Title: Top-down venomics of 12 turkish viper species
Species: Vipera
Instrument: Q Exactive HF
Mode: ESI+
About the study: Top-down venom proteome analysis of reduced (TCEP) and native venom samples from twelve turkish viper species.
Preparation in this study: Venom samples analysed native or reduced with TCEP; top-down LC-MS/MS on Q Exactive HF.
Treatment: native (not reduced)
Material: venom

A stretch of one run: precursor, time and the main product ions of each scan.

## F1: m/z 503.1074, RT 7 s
[73.0475, 11%]
[91.0579, 51%]
[149.0450, 24%]
[167.0556, 96%]
[218.9721, 13%]
[218.9736, 21%]
[218.9762, 6%]
[221.0846, 5%]
[239.0950, 10%]
[281.0512, 13%]
[283.0304, 6%]
[299.0618, 100%]
[300.0614, 13%]
[300.0650, 6%]
[303.3307, 7%]
[344.9765, 35%]
[345.9760, 6%]
[359.0286, 13%]
[415.0367, 10%]

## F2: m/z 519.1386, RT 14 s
[91.0579, 53%]
[149.0450, 16%]
[167.0555, 37%]
[218.9736, 21%]
[218.9748, 61%]
[218.9766, 47%]
[223.0639, 7%]
[225.0429, 7%]
[239.0949, 6%]
[249.2794, 6%]
[281.0509, 14%]
[299.0617, 100%]
[300.0612, 11%]
[300.0649, 7%]
[303.3301, 29%]
[344.9765, 34%]
[347.2239, 6%]
[359.0285, 7%]
[415.0364, 7%]
[431.8647, 6%]
[434.7682, 6%]
[515.1595, 6%]

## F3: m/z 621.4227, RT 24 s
[74.0971, 76%]
[89.8961, 5%]
[132.8567, 5%]
[143.9964, 5%]
[147.1857, 13%]
[159.0359, 5%]
[183.1625, 100%]
[184.1658, 8%]
[185.1594, 11%]
[303.3287, 32%]
[303.3315, 19%]
[316.7899, 5%]
[344.1292, 5%]
[362.1568, 5%]
[384.9022, 5%]
[392.1381, 5%]
[400.3080, 5%]
[428.1314, 5%]
[442.3372, 5%]
[460.5253, 5%]
[506.8009, 5%]
[528.7715, 7%]

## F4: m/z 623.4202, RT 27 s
[74.0971, 100%]
[147.1857, 7%]
[183.1624, 51%]
[184.1658, 10%]
[185.1594, 23%]
[201.0356, 4%]
[216.8509, 5%]
[218.9980, 5%]
[219.0007, 10%]
[219.0042, 5%]
[219.0257, 20%]
[219.0269, 43%]
[219.0287, 36%]
[219.0310, 12%]
[249.7457, 4%]
[303.3303, 19%]
[318.1873, 5%]
[460.8719, 5%]
[500.2524, 4%]
[525.7270, 4%]
[530.7966, 5%]
[534.8455, 4%]

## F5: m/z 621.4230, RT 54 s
[74.0971, 100%]
[147.1857, 7%]
[183.1623, 76%]
[185.1593, 16%]
[219.0198, 8%]
[219.0213, 21%]
[219.0231, 33%]
[219.0259, 17%]
[219.0517, 11%]
[219.0529, 12%]
[219.0553, 5%]
[303.3283, 6%]
[303.3310, 10%]

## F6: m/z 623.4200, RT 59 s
[74.0971, 100%]
[80.9484, 8%]
[147.1857, 8%]
[183.1624, 68%]
[184.1658, 12%]
[185.1595, 43%]
[216.8775, 9%]
[216.8794, 7%]
[219.0245, 9%]
[219.0259, 17%]
[219.0274, 39%]
[219.0291, 61%]
[219.0318, 28%]
[219.0358, 8%]
[219.0562, 11%]
[219.0585, 19%]
[219.0609, 11%]
[303.3292, 24%]
[326.4044, 6%]
[493.1317, 6%]
[497.1689, 6%]
[515.4150, 6%]

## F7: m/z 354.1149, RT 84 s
[62.9825, 10%]
[104.0087, 7%]
[104.9927, 19%]
[132.9874, 100%]
[146.0190, 11%]
[159.0506, 22%]
[172.0346, 8%]
[184.0459, 9%]
[196.0459, 9%]
[200.0408, 23%]
[210.0251, 8%]
[216.0245, 18%]
[226.0687, 10%]
[244.0793, 29%]
[310.1251, 5%]
[336.0666, 12%]
[354.1148, 48%]

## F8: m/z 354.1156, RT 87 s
[62.9824, 9%]
[91.0579, 4%]
[104.0087, 8%]
[104.9927, 19%]
[132.9874, 100%]
[146.0189, 11%]
[159.0506, 11%]
[172.0346, 8%]
[184.0459, 5%]
[196.0459, 5%]
[200.0407, 11%]
[210.0251, 4%]
[216.0244, 18%]
[226.0687, 10%]
[244.0792, 28%]
[336.0666, 12%]
[354.1148, 24%]

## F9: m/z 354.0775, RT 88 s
[62.9824, 8%]
[104.0087, 7%]
[104.9927, 18%]
[132.9874, 100%]
[146.0190, 10%]
[159.0506, 10%]
[172.0346, 8%]
[184.0459, 4%]
[196.0459, 4%]
[200.0408, 10%]
[216.0245, 19%]
[226.0687, 12%]
[244.0792, 31%]
[336.0666, 13%]
[354.0772, 13%]

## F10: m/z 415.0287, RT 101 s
[84.0814, 4%]
[129.1025, 11%]
[154.9952, 20%]
[169.0109, 100%]
[197.0058, 11%]
[215.0163, 7%]
[223.0022, 4%]
[240.0164, 9%]
[241.0127, 48%]
[293.0076, 5%]
[310.0218, 4%]
[311.0182, 21%]
[355.0080, 7%]

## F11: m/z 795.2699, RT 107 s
[175.1191, 39%]
[273.1194, 5%]
[403.2300, 100%]
[404.2334, 12%]

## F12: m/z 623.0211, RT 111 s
[230.9814, 11%]
[230.9986, 4%]
[248.9920, 8%]
[256.9777, 12%]
[273.9919, 22%]
[274.9883, 100%]
[292.0025, 6%]
[292.9989, 26%]
[344.9938, 5%]
[368.9938, 4%]
[394.9731, 4%]
[411.9873, 15%]
[412.9836, 69%]
[413.9871, 6%]
[429.9979, 13%]
[430.9943, 68%]
[431.9977, 5%]
[454.0102, 4%]
